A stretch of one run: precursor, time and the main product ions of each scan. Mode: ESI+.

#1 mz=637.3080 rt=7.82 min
<pre>
[233.093, 999]
[146.060, 613]
[414.167, 403]
[282.111, 139]
[224.168, 108]
[369.147, 107]
[205.100, 90]
[196.171, 71]
[234.095, 70]
[369.227, 64]
</pre>

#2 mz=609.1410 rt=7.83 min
<pre>
[265.109, 999]
[179.035, 695]
[207.064, 245]
[574.987, 228]
[575.266, 228]
[229.044, 181]
[501.266, 178]
[453.128, 175]
[395.116, 163]
[207.071, 156]
</pre>

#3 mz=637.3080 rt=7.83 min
<pre>
[233.093, 999]
[146.060, 861]
[414.169, 350]
[282.114, 180]
[196.171, 122]
[369.146, 110]
[224.161, 91]
[234.100, 78]
[224.172, 76]
[205.098, 70]
</pre>

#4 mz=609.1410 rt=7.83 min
<pre>
[265.109, 999]
[179.034, 686]
[229.045, 418]
[413.126, 418]
[337.239, 379]
[574.229, 371]
[471.170, 359]
[330.084, 319]
[547.409, 315]
[179.137, 310]
</pre>

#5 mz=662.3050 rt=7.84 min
<pre>
[215.090, 999]
[265.109, 703]
[207.064, 538]
[215.103, 269]
[216.092, 218]
[266.111, 195]
[149.028, 129]
[539.284, 122]
[549.180, 110]
[391.254, 104]
</pre>

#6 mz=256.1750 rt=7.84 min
<pre>
[185.121, 999]
[186.127, 263]
[199.138, 236]
[185.130, 176]
[240.097, 142]
[184.113, 112]
[171.107, 104]
[198.133, 98]
[198.123, 70]
[213.156, 57]
</pre>

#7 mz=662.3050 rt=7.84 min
<pre>
[215.092, 999]
[265.108, 531]
[207.065, 274]
[207.074, 111]
[422.169, 84]
[265.125, 79]
[91.061, 76]
[195.106, 65]
[618.297, 64]
[266.113, 62]
</pre>

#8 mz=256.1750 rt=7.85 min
<pre>
[185.121, 999]
[199.132, 209]
[184.115, 139]
[198.131, 128]
[186.126, 108]
[240.100, 70]
[212.143, 69]
[227.172, 67]
[226.183, 63]
[213.151, 44]
</pre>

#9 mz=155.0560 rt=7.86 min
<pre>
[127.054, 999]
[153.070, 939]
[115.054, 715]
[128.060, 670]
[152.063, 357]
[129.073, 276]
[115.062, 165]
[116.056, 138]
[128.075, 120]
[77.044, 109]
</pre>

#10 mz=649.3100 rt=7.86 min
<pre>
[247.107, 999]
[551.131, 451]
[146.062, 440]
[222.150, 333]
[428.195, 220]
[151.109, 195]
[649.309, 189]
[551.112, 187]
[383.154, 149]
[223.163, 144]
</pre>

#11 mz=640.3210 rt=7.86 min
<pre>
[640.319, 999]
[595.254, 476]
[506.281, 352]
[485.081, 348]
[265.153, 273]
[604.294, 269]
[618.819, 252]
[248.112, 244]
[498.038, 211]
[628.140, 211]
</pre>

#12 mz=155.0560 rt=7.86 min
<pre>
[153.070, 999]
[115.056, 840]
[128.063, 785]
[127.055, 702]
[129.070, 458]
[152.063, 411]
[128.054, 190]
[151.054, 88]
[77.039, 56]
[130.079, 51]
</pre>

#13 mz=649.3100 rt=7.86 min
<pre>
[247.110, 999]
[551.122, 494]
[222.146, 307]
[146.062, 305]
[429.195, 232]
[593.965, 219]
[151.112, 198]
[194.152, 198]
[428.178, 195]
[479.140, 193]
</pre>

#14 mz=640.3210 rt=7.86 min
<pre>
[573.208, 999]
[348.205, 953]
[590.850, 832]
[622.439, 787]
[476.222, 757]
[335.222, 696]
[341.134, 696]
[362.118, 666]
[537.652, 651]
[247.097, 635]
</pre>

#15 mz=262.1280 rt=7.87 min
<pre>
[247.134, 999]
[232.114, 915]
[247.146, 543]
[233.123, 324]
[246.130, 274]
[233.109, 187]
[175.113, 178]
[248.143, 147]
[167.091, 94]
[203.119, 86]
</pre>

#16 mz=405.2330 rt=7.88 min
<pre>
[204.122, 999]
[264.135, 626]
[203.104, 589]
[236.149, 508]
[264.124, 458]
[157.100, 449]
[135.078, 434]
[279.098, 390]
[235.143, 358]
[148.125, 320]
</pre>

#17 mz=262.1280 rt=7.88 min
<pre>
[247.136, 999]
[232.107, 431]
[232.117, 424]
[233.117, 318]
[175.113, 191]
[119.088, 176]
[233.129, 159]
[142.074, 152]
[203.087, 128]
[248.139, 116]
</pre>

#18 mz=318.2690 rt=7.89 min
<pre>
[282.281, 999]
[277.166, 229]
[300.286, 194]
[270.280, 191]
[264.269, 186]
[252.276, 184]
[85.036, 156]
[283.282, 142]
[180.125, 138]
[238.268, 128]
</pre>

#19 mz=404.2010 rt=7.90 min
<pre>
[203.107, 999]
[263.128, 961]
[235.134, 498]
[231.102, 163]
[175.111, 143]
[264.132, 110]
[204.108, 90]
[267.162, 56]
[295.160, 49]
[236.145, 47]
</pre>

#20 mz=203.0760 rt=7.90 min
<pre>
[119.087, 999]
[105.071, 841]
[91.055, 807]
[142.076, 688]
[141.069, 564]
[115.052, 468]
[91.062, 399]
[107.085, 345]
[117.071, 342]
[145.067, 338]
</pre>

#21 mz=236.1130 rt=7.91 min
<pre>
[221.120, 999]
[222.127, 132]
[220.114, 100]
[206.098, 47]
[207.103, 41]
[208.120, 40]
[208.107, 33]
[220.126, 30]
[203.171, 27]
[85.950, 22]
</pre>

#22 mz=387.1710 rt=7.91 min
<pre>
[175.017, 999]
[331.136, 321]
[203.109, 285]
[203.119, 197]
[266.251, 196]
[231.082, 143]
[263.123, 138]
[235.133, 132]
[331.121, 130]
[176.016, 123]
</pre>

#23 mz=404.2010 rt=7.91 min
<pre>
[203.108, 999]
[263.128, 963]
[235.134, 628]
[175.111, 162]
[231.103, 142]
[264.135, 131]
[204.110, 97]
[267.165, 79]
[217.124, 42]
[207.145, 38]
</pre>

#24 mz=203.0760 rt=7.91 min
<pre>
[142.076, 999]
[91.055, 757]
[117.071, 749]
[141.071, 701]
[129.074, 554]
[105.070, 475]
[160.089, 474]
[119.090, 455]
[119.083, 398]
[128.061, 356]
</pre>

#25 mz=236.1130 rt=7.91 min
<pre>
[221.121, 999]
[220.112, 129]
[208.118, 90]
[222.124, 86]
[206.095, 57]
[207.105, 43]
[93.072, 30]
[119.081, 22]
[81.074, 21]
</pre>

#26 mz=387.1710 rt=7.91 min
<pre>
[175.017, 999]
[331.132, 610]
[266.265, 365]
[231.079, 303]
[245.108, 239]
[227.052, 237]
[203.114, 197]
[147.113, 155]
[347.195, 150]
[135.127, 142]
</pre>

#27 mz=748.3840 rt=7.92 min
<pre>
[410.172, 999]
[525.234, 211]
[247.109, 209]
[411.175, 188]
[116.071, 100]
[452.260, 89]
[392.159, 89]
[633.332, 88]
[615.322, 81]
[526.239, 77]
</pre>

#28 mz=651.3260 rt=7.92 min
<pre>
[247.108, 999]
[146.060, 405]
[428.182, 308]
[224.166, 110]
[283.129, 103]
[248.112, 86]
[429.188, 79]
[219.114, 77]
[383.160, 74]
[410.171, 63]
</pre>

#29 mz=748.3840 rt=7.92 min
<pre>
[410.171, 999]
[525.235, 217]
[247.109, 180]
[411.174, 167]
[633.331, 135]
[116.073, 123]
[392.160, 86]
[146.061, 74]
[615.321, 74]
[279.138, 65]
</pre>

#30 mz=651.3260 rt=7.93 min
<pre>
[247.108, 999]
[146.060, 450]
[428.182, 372]
[224.165, 127]
[248.112, 110]
[283.129, 101]
[219.112, 95]
[282.114, 75]
[383.160, 73]
[369.218, 73]
</pre>

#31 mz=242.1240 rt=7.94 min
<pre>
[200.108, 999]
[212.107, 253]
[201.114, 141]
[214.123, 98]
[212.118, 59]
[227.132, 58]
[226.128, 49]
[209.118, 45]
[172.112, 40]
[209.128, 35]
</pre>

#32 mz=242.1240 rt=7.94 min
<pre>
[200.108, 999]
[212.108, 232]
[214.123, 119]
[201.113, 74]
[186.095, 70]
[172.114, 65]
[209.128, 59]
[213.113, 55]
[224.145, 40]
[209.118, 35]
</pre>

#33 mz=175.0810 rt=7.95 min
<pre>
[145.066, 999]
[105.071, 615]
[142.078, 552]
[146.072, 413]
[115.054, 410]
[91.056, 368]
[119.088, 354]
[79.057, 330]
[141.069, 307]
[127.057, 306]
</pre>

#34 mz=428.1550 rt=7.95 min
<pre>
[146.061, 999]
[387.154, 224]
[118.066, 211]
[182.079, 96]
[147.063, 89]
[201.099, 80]
[327.143, 78]
[388.169, 76]
[236.111, 73]
[305.090, 72]
</pre>

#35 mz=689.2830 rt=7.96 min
<pre>
[175.109, 999]
[645.376, 791]
[482.383, 736]
[338.175, 652]
[618.322, 638]
[271.130, 555]
[433.222, 555]
[622.697, 541]
[641.855, 500]
[459.285, 458]
</pre>

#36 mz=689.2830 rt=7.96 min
<pre>
[689.289, 999]
[413.133, 70]
[397.286, 49]
[361.159, 45]
[103.083, 41]
[347.263, 40]
[632.098, 36]
[679.919, 35]
[647.995, 34]
[443.218, 33]
</pre>

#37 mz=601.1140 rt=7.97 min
<pre>
[229.048, 999]
[207.066, 247]
[149.024, 72]
[230.051, 65]
[435.107, 53]
[171.008, 48]
</pre>

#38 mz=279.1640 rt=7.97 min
<pre>
[201.047, 999]
[202.052, 77]
[222.129, 62]
[173.053, 54]
[91.065, 42]
[236.150, 40]
[265.180, 31]
[135.080, 30]
[123.082, 29]
[159.117, 27]
</pre>

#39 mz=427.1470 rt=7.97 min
<pre>
[387.164, 999]
[240.101, 993]
[410.208, 967]
[410.251, 683]
[235.173, 658]
[128.078, 637]
[114.089, 606]
[310.148, 567]
[95.084, 555]
[152.147, 516]
</pre>

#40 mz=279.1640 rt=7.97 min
<pre>
[201.047, 999]
[202.052, 104]
[265.184, 32]
[95.087, 29]
[81.079, 29]
[236.138, 28]
[173.055, 26]
[121.099, 25]
[187.119, 24]
[264.172, 22]
</pre>

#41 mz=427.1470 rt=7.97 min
<pre>
[387.159, 999]
[252.130, 710]
[346.213, 698]
[128.073, 607]
[244.280, 602]
[131.087, 578]
[163.112, 566]
[146.111, 542]
[280.062, 530]
[187.145, 493]
</pre>

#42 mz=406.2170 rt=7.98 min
<pre>
[265.144, 999]
[205.123, 891]
[237.149, 320]
[177.128, 271]
[233.119, 163]
[269.176, 144]
[266.148, 138]
[206.127, 79]
[297.172, 43]
[238.154, 36]
</pre>

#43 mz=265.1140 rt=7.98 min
<pre>
[177.128, 999]
[135.081, 735]
[159.118, 633]
[107.087, 623]
[149.097, 590]
[121.102, 493]
[205.122, 280]
[105.070, 260]
[131.090, 256]
[119.085, 245]
</pre>

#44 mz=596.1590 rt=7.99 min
<pre>
[207.065, 999]
[149.024, 276]
[413.122, 263]
[561.140, 105]
[355.083, 92]
[208.069, 81]
[414.129, 52]
[562.143, 23]
</pre>

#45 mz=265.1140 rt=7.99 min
<pre>
[177.128, 999]
[135.082, 958]
[159.118, 874]
[121.103, 717]
[149.098, 534]
[131.085, 518]
[107.088, 500]
[149.133, 426]
[121.064, 315]
[205.125, 271]
</pre>

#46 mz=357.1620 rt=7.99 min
<pre>
[205.123, 999]
[177.127, 911]
[206.128, 120]
[149.133, 104]
[178.134, 94]
[159.116, 89]
[237.151, 70]
[121.101, 70]
[187.114, 55]
[233.122, 54]
</pre>

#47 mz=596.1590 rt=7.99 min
<pre>
[207.066, 999]
[149.023, 313]
[413.123, 244]
[561.139, 104]
[355.082, 80]
[208.071, 57]
[414.129, 39]
[562.145, 24]
</pre>

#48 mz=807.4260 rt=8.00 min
<pre>
[556.240, 999]
[557.244, 226]
[437.183, 120]
[274.120, 100]
[807.431, 92]
[538.230, 55]
[397.251, 33]
[539.231, 33]
[393.177, 26]
[789.427, 25]
</pre>

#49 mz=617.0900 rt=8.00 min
<pre>
[393.069, 999]
[599.115, 820]
[229.044, 818]
[245.046, 587]
[319.190, 559]
[554.390, 537]
[206.162, 530]
[350.165, 457]
[364.176, 435]
[215.182, 377]
</pre>

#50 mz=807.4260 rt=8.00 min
<pre>
[556.241, 999]
[557.243, 224]
[274.120, 103]
[807.433, 90]
[437.180, 68]
[538.232, 53]
[397.250, 41]
[790.407, 30]
[393.178, 28]
[789.415, 26]
</pre>

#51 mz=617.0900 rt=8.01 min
<pre>
[423.192, 999]
[441.753, 899]
[245.044, 867]
[512.828, 676]
[599.110, 659]
[246.050, 639]
[229.045, 602]
[393.061, 556]
[599.313, 546]
[191.145, 482]
</pre>

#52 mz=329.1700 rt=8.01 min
<pre>
[177.128, 999]
[205.123, 722]
[159.118, 148]
[149.134, 113]
[121.101, 94]
[178.134, 91]
[149.095, 85]
[206.130, 70]
[187.112, 56]
[135.078, 43]
</pre>

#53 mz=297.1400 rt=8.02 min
<pre>
[177.128, 999]
[205.124, 493]
[159.122, 194]
[159.115, 149]
[107.088, 130]
[149.134, 129]
[107.082, 119]
[149.102, 107]
[187.110, 106]
[119.084, 105]
</pre>

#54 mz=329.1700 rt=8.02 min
<pre>
[177.128, 999]
[205.124, 822]
[121.103, 97]
[159.120, 90]
[149.131, 84]
[178.131, 79]
[149.098, 77]
[206.126, 61]
[237.149, 53]
[187.112, 51]
</pre>

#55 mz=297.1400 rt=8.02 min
<pre>
[177.128, 999]
[205.123, 460]
[159.117, 207]
[149.098, 134]
[135.082, 103]
[206.130, 83]
[149.131, 79]
[131.088, 64]
[107.090, 62]
[119.087, 62]
</pre>

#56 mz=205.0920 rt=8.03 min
<pre>
[105.071, 999]
[91.054, 992]
[107.085, 795]
[119.087, 661]
[129.070, 582]
[135.081, 450]
[107.092, 449]
[93.070, 431]
[131.088, 358]
[105.076, 326]
</pre>

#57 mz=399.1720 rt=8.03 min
<pre>
[343.141, 999]
[327.140, 699]
[283.116, 424]
[328.151, 358]
[297.137, 345]
[327.159, 340]
[297.125, 261]
[344.142, 183]
[239.992, 164]
[213.071, 105]
</pre>

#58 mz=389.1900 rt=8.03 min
<pre>
[205.120, 999]
[205.131, 663]
[265.146, 441]
[177.128, 365]
[233.127, 225]
[237.147, 217]
[371.235, 199]
[214.088, 155]
[206.123, 153]
[177.145, 149]
</pre>

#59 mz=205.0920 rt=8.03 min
<pre>
[91.053, 999]
[107.087, 951]
[131.085, 555]
[129.069, 499]
[121.104, 402]
[119.087, 364]
[91.059, 357]
[105.067, 356]
[159.120, 327]
[149.098, 324]
</pre>

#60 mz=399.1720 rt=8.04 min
<pre>
[343.140, 999]
[327.139, 913]
[283.113, 358]
[207.066, 344]
[206.094, 335]
[271.089, 333]
[297.129, 297]
[283.124, 218]
[297.142, 185]
[327.155, 184]
</pre>

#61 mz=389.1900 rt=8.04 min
<pre>
[205.124, 999]
[177.129, 305]
[265.142, 188]
[237.158, 115]
[144.037, 98]
[269.177, 93]
[291.230, 90]
[214.089, 84]
[233.118, 80]
[177.099, 77]
</pre>

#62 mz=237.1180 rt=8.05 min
<pre>
[121.105, 999]
[159.117, 943]
[107.087, 767]
[177.126, 747]
[121.097, 594]
[222.124, 545]
[149.102, 520]
[105.070, 367]
[119.086, 334]
[177.136, 324]
</pre>

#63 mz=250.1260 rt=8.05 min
<pre>
[221.120, 999]
[235.136, 560]
[222.135, 245]
[208.116, 233]
[222.121, 216]
[208.107, 142]
[236.137, 99]
[234.133, 88]
[220.108, 62]
[135.082, 47]
</pre>

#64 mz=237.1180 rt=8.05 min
<pre>
[121.101, 999]
[107.088, 553]
[222.126, 370]
[119.087, 324]
[177.127, 323]
[159.118, 322]
[91.053, 283]
[105.069, 283]
[149.097, 253]
[163.113, 238]
</pre>

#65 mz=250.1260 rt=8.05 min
<pre>
[221.122, 999]
[235.136, 530]
[208.111, 268]
[208.120, 221]
[220.111, 214]
[222.131, 134]
[222.122, 106]
[220.126, 91]
[207.104, 87]
[234.124, 79]
</pre>

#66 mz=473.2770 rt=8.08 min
<pre>
[268.265, 999]
[206.047, 814]
[335.305, 131]
[269.269, 105]
[336.306, 52]
[207.051, 46]
[335.321, 40]
[188.040, 21]
</pre>

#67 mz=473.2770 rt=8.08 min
<pre>
[268.265, 999]
[206.047, 857]
[335.306, 234]
[269.270, 110]
[336.312, 50]
[313.317, 45]
</pre>

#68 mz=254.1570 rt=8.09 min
<pre>
[149.136, 999]
[227.061, 980]
[109.105, 930]
[171.036, 892]
[107.091, 879]
[95.089, 804]
[148.049, 774]
[184.119, 729]
[121.100, 640]
[195.047, 638]
</pre>

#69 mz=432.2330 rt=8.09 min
<pre>
[265.147, 999]
[350.173, 509]
[350.186, 371]
[142.160, 354]
[351.177, 336]
[237.152, 319]
[205.118, 313]
[266.144, 249]
[177.129, 238]
[206.123, 236]
</pre>

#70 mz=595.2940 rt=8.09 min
<pre>
[203.085, 999]
[146.059, 500]
[212.163, 178]
[339.131, 125]
[282.116, 123]
[293.126, 111]
[595.301, 110]
[239.098, 108]
[283.116, 106]
[367.204, 104]
</pre>

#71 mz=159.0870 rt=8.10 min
<pre>
[129.069, 999]
[128.063, 421]
[115.054, 384]
[144.082, 273]
[144.099, 220]
[117.069, 185]
[130.079, 176]
[91.053, 166]
[104.066, 148]
[144.091, 145]
</pre>

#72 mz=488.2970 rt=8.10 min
<pre>
[347.154, 999]
[100.112, 295]
[348.157, 257]
[388.180, 194]
[406.194, 152]
[387.160, 109]
[217.094, 94]
[488.292, 84]
[407.203, 77]
[249.111, 67]
</pre>

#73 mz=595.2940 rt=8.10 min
<pre>
[146.061, 999]
[212.165, 771]
[203.087, 680]
[339.146, 453]
[203.077, 436]
[555.308, 313]
[175.084, 305]
[207.071, 236]
[205.062, 225]
[578.189, 221]
</pre>

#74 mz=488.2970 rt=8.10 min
<pre>
[347.154, 999]
[100.113, 312]
[443.193, 309]
[348.165, 207]
[488.299, 124]
[388.191, 110]
[348.147, 107]
[179.152, 103]
[295.189, 90]
[263.140, 85]
</pre>

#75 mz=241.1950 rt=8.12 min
<pre>
[212.120, 999]
[200.107, 899]
[185.119, 890]
[160.088, 820]
[172.076, 681]
[129.070, 660]
[214.124, 624]
[227.136, 566]
[159.022, 539]
[212.109, 529]
</pre>

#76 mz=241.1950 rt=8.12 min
<pre>
[214.131, 999]
[200.110, 858]
[212.111, 780]
[214.119, 633]
[212.101, 494]
[227.133, 434]
[159.036, 376]
[143.115, 347]
[224.150, 276]
[201.120, 271]
</pre>

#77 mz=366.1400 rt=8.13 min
<pre>
[241.086, 999]
[133.102, 236]
[221.037, 231]
[309.191, 219]
[244.191, 210]
[167.115, 197]
[241.070, 197]
[242.090, 171]
[251.121, 171]
[284.215, 167]
</pre>

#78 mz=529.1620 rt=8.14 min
<pre>
[511.166, 999]
[512.184, 704]
[511.185, 638]
[181.050, 606]
[349.148, 508]
[395.144, 432]
[372.220, 223]
[256.076, 190]
[288.207, 190]
[107.058, 183]
</pre>

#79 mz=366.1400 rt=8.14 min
<pre>
[241.086, 999]
[349.245, 403]
[307.166, 343]
[245.203, 326]
[129.078, 320]
[242.096, 302]
[188.088, 255]
[276.166, 255]
[161.138, 249]
[237.173, 249]
</pre>

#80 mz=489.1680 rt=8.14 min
<pre>
[443.186, 999]
[444.186, 357]
[135.081, 197]
[349.142, 151]
[215.198, 89]
[109.079, 77]
[407.183, 60]
[318.246, 54]
[389.174, 52]
[100.116, 51]
</pre>

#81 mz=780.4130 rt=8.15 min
<pre>
[247.109, 999]
[529.232, 946]
[410.170, 585]
[511.218, 584]
[530.236, 287]
[512.221, 195]
[411.177, 150]
[366.167, 146]
[146.061, 141]
[265.121, 124]
</pre>

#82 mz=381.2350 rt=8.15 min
<pre>
[363.255, 999]
[279.197, 297]
[151.078, 170]
[135.118, 158]
[123.082, 148]
[210.131, 147]
[233.189, 136]
[102.065, 135]
[107.086, 117]
[261.184, 115]
</pre>

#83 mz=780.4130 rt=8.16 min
<pre>
[247.108, 999]
[529.230, 890]
[511.220, 611]
[410.172, 564]
[512.223, 196]
[530.234, 190]
[146.060, 145]
[411.175, 101]
[392.156, 97]
[252.200, 81]
</pre>

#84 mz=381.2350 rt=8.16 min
<pre>
[363.254, 999]
[279.199, 431]
[85.071, 274]
[179.107, 238]
[210.127, 227]
[282.080, 208]
[335.282, 197]
[201.175, 168]
[164.118, 165]
[261.184, 161]
</pre>

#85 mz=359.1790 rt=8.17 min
<pre>
[129.019, 999]
[139.004, 481]
[111.008, 116]
[101.057, 97]
[195.149, 90]
[157.014, 81]
[277.226, 73]
[261.117, 68]
[55.056, 67]
[185.082, 65]
</pre>

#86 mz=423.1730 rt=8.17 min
<pre>
[380.288, 999]
[380.275, 625]
[381.294, 171]
[139.122, 158]
[334.277, 125]
[95.052, 121]
[381.280, 118]
[405.210, 116]
[383.177, 114]
[349.169, 109]
</pre>

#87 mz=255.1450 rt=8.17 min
<pre>
[109.103, 999]
[95.090, 876]
[107.086, 646]
[123.117, 613]
[135.118, 530]
[171.103, 503]
[185.121, 500]
[91.056, 494]
[69.072, 474]
[148.070, 459]
</pre>

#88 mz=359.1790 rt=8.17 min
<pre>
[129.019, 999]
[139.001, 221]
[139.007, 171]
[196.153, 108]
[277.227, 95]
[147.084, 77]
[284.164, 75]
[267.147, 67]
[185.079, 65]
[144.099, 61]
</pre>

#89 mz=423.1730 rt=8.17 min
<pre>
[380.283, 999]
[395.232, 219]
[341.243, 200]
[97.068, 173]
[119.090, 129]
[276.127, 128]
[109.069, 125]
[276.162, 101]
[194.993, 99]
[208.082, 99]
</pre>

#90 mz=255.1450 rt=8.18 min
<pre>
[109.105, 999]
[95.087, 851]
[121.107, 692]
[107.081, 640]
[171.103, 574]
[141.080, 520]
[163.112, 514]
[135.128, 509]
[149.132, 438]
[184.112, 382]
</pre>

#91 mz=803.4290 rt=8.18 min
<pre>
[552.245, 999]
[437.183, 518]
[553.249, 294]
[438.185, 97]
[274.118, 92]
[803.436, 79]
[688.372, 68]
[274.128, 31]
[397.249, 27]
[116.075, 25]
</pre>

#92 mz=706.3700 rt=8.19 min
<pre>
[455.193, 999]
[274.119, 210]
[456.197, 184]
[397.250, 56]
[310.141, 52]
[292.129, 52]
[146.060, 47]
[252.197, 35]
[438.171, 29]
[292.140, 29]
</pre>

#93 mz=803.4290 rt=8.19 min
<pre>
[552.246, 999]
[437.182, 412]
[553.250, 251]
[803.430, 101]
[274.121, 96]
[438.188, 81]
[688.372, 44]
[116.070, 35]
[397.248, 28]
[389.182, 23]
</pre>

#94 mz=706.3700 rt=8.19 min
<pre>
[455.193, 999]
[274.120, 222]
[456.197, 175]
[310.142, 67]
[146.061, 60]
[292.129, 52]
[293.115, 41]
[397.249, 38]
[393.147, 32]
[252.201, 22]
</pre>

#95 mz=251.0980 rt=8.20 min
<pre>
[163.111, 999]
[222.130, 696]
[145.100, 628]
[105.070, 280]
[191.115, 278]
[107.086, 245]
[145.109, 237]
[135.076, 225]
[135.082, 205]
[221.115, 199]
</pre>

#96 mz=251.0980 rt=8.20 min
<pre>
[145.102, 999]
[163.112, 974]
[222.120, 648]
[107.089, 564]
[222.133, 541]
[223.140, 450]
[177.081, 433]
[117.074, 417]
[107.094, 398]
[91.050, 366]
</pre>

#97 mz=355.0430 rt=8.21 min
<pre>
[213.126, 999]
[269.153, 486]
[195.112, 451]
[270.156, 425]
[266.999, 297]
[282.282, 297]
[195.125, 204]
[314.182, 181]
[247.220, 168]
[315.124, 135]
</pre>

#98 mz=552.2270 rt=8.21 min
<pre>
[274.123, 999]
[229.046, 989]
[349.200, 918]
[511.267, 868]
[511.291, 797]
[421.315, 706]
[311.227, 626]
[409.187, 626]
[471.195, 626]
[146.061, 585]
</pre>

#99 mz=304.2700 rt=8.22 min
<pre>
[91.055, 999]
[212.238, 679]
[213.241, 78]
[92.060, 56]
[58.065, 24]
</pre>

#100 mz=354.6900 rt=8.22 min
<pre>
[195.114, 999]
[213.124, 980]
[269.147, 761]
[135.079, 275]
[170.068, 262]
[251.141, 248]
[282.276, 229]
[287.163, 227]
[109.104, 222]
[254.197, 196]
</pre>

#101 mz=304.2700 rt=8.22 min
<pre>
[91.054, 999]
[212.237, 626]
[213.242, 71]
[92.060, 41]
[58.068, 27]
</pre>

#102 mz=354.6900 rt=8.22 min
<pre>
[269.152, 999]
[213.125, 558]
[195.116, 403]
[282.285, 384]
[152.108, 365]
[107.085, 271]
[269.169, 218]
[283.299, 199]
[98.066, 177]
[95.088, 173]
</pre>

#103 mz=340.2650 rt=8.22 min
<pre>
[205.132, 999]
[121.106, 894]
[124.078, 806]
[322.283, 719]
[244.165, 684]
[241.150, 631]
[253.116, 631]
[222.888, 561]
[161.092, 526]
[130.993, 508]
</pre>

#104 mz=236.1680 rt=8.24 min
<pre>
[208.118, 999]
[221.118, 946]
[179.092, 920]
[221.128, 841]
[93.072, 539]
[155.085, 539]
[81.073, 517]
[91.058, 491]
[135.116, 426]
[165.071, 406]
</pre>

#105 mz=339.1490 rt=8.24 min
<pre>
[109.093, 999]
[257.209, 823]
[263.195, 691]
[147.086, 636]
[137.098, 603]
[239.178, 505]
[187.139, 483]
[322.271, 477]
[130.081, 439]
[211.124, 406]
</pre>

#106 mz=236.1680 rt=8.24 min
<pre>
[221.117, 999]
[221.129, 959]
[95.087, 664]
[221.109, 599]
[135.118, 536]
[154.091, 536]
[207.101, 523]
[121.106, 511]
[154.999, 494]
[220.117, 485]
</pre>

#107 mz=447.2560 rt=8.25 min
<pre>
[319.187, 999]
[318.182, 492]
[147.042, 123]
[430.259, 84]
[320.191, 50]
[151.082, 42]
[430.275, 39]
[317.169, 39]
[431.247, 26]
[155.076, 23]
</pre>

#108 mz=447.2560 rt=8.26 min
<pre>
[319.189, 999]
[318.184, 481]
[320.194, 126]
[430.259, 102]
[151.085, 68]
[147.041, 67]
[365.257, 25]
[405.203, 21]
</pre>

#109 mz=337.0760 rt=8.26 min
<pre>
[319.233, 999]
[291.113, 782]
[121.068, 716]
[179.113, 537]
[179.073, 490]
[127.038, 480]
[135.129, 462]
[121.103, 452]
[309.177, 443]
[161.131, 415]
</pre>

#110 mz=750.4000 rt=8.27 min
<pre>
[410.171, 999]
[525.237, 265]
[411.177, 217]
[247.114, 146]
[454.275, 135]
[116.070, 119]
[635.343, 91]
[226.188, 76]
[392.159, 68]
[750.408, 65]
</pre>

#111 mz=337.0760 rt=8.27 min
<pre>
[127.034, 999]
[135.119, 802]
[129.056, 604]
[159.114, 594]
[263.158, 594]
[201.152, 566]
[297.136, 566]
[119.093, 557]
[143.095, 547]
[319.315, 538]
</pre>

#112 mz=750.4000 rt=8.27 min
<pre>
[410.170, 999]
[247.109, 245]
[525.232, 233]
[526.246, 180]
[617.334, 169]
[146.062, 144]
[635.347, 123]
[116.071, 121]
[411.169, 119]
[750.396, 108]
</pre>

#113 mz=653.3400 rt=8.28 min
<pre>
[247.108, 999]
[146.061, 372]
[428.182, 346]
[226.182, 111]
[219.114, 105]
[283.131, 103]
[410.173, 83]
[429.187, 82]
[383.161, 57]
[653.342, 56]
</pre>

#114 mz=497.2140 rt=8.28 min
<pre>
[210.088, 999]
[311.149, 141]
[309.132, 110]
[110.039, 95]
[123.045, 92]
[110.032, 86]
[211.096, 45]
[211.087, 38]
[312.155, 26]
[209.076, 23]
</pre>

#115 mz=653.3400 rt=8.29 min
<pre>
[247.109, 999]
[146.061, 348]
[428.183, 303]
[226.183, 102]
[283.128, 90]
[248.113, 83]
[219.113, 82]
[282.114, 71]
[383.160, 70]
[429.187, 67]
</pre>

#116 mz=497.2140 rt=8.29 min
<pre>
[210.086, 999]
[110.035, 296]
[123.042, 117]
[211.092, 80]
[309.133, 76]
[311.150, 64]
[123.048, 33]
[397.188, 28]
</pre>

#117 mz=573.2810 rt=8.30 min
<pre>
[345.180, 999]
[209.159, 708]
[357.248, 708]
[395.074, 596]
[346.252, 569]
[217.130, 534]
[419.678, 511]
[428.291, 441]
[309.192, 418]
[424.229, 407]
</pre>

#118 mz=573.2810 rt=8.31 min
<pre>
[505.259, 999]
[229.047, 923]
[267.146, 893]
[135.085, 832]
[193.134, 832]
[528.397, 802]
[479.121, 681]
[533.211, 681]
[383.163, 620]
[402.158, 575]
</pre>

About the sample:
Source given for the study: cover crops
Preparation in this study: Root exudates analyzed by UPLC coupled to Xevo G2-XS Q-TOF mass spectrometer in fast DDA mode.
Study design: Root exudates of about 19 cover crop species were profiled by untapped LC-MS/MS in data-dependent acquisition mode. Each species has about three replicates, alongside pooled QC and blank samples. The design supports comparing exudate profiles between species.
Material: root exudate
Data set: CoverCrop RootExudates LCMS/MS DDA
Keywords: cover crops
MassIVE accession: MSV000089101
